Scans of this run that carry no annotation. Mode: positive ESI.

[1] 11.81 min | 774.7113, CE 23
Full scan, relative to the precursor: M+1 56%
Tall: 765.873,634.005,457.806,275.062,228.968,184.073,102.128
Medium: 740.768,322.274,159.003

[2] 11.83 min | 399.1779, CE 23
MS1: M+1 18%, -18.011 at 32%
Tall: 399.177
Short: 381.355,380.353,228.966,134.118,127.112,116.107,81.070

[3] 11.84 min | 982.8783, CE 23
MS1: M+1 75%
Tall: 885.077,833.678,814.453,621.812,446.329,278.090,228.966,220.849,184.074,139.152,103.131

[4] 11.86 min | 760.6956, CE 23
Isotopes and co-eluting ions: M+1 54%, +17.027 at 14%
Tall: 184.073
Medium: 505.104,431.088,429.090,417.035,301.059,300.063,299.062,281.052
Short: 503.108,430.091,357.068,355.070,149.045

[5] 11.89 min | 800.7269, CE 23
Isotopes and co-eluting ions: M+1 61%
Tall: 102.128
Medium: 444.198,302.051,279.932,240.108,228.972,188.111,184.073,119.018,109.071,85.106

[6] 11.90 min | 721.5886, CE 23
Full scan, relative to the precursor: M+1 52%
Tall: 721.587
Medium: 353.245

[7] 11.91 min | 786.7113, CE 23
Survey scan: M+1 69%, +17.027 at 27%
Tall: 184.073
Medium: 228.962,202.844,102.128
Short: 405.157,260.052,222.277

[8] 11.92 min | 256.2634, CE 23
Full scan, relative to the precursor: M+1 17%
Tall: 256.263

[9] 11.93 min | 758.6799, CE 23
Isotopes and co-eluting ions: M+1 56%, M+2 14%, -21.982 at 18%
Tall: 503.107,429.089,415.036,359.028,355.070,299.062,281.051,184.073
Medium: 504.110,430.089,416.038,360.029,356.070,341.018,300.063,295.103,282.051,239.095,228.964,225.043,221.084,167.056,149.045
Short: 344.976

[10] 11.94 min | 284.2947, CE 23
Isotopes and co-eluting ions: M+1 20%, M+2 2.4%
Tall: 284.294

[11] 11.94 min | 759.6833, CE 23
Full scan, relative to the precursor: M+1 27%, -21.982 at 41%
Tall: 504.110,503.108,430.089,429.088,416.039,415.036,360.031,359.029,356.070,355.070,301.059,300.061,299.062,281.052,184.073
Medium: 700.202,655.882,505.108,474.033,431.087,417.036,361.029,357.069,341.019,295.103,282.052,258.202,239.095,228.967,222.927,221.084,167.056,149.045,95.980,84.107,80.928

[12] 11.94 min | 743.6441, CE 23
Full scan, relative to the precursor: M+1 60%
Tall: 373.104,248.257,204.201,171.860,163.917,104.039,102.128

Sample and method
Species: Homo sapiens
Instrument: Thermo Orbitrap Exploris 240
Strain: HFF-hTERT fibroblasts
Material: cultured fibroblast cells
Treatment: HCMV infection (TB40/E-GFP)
Time: 48 hours post infection
Data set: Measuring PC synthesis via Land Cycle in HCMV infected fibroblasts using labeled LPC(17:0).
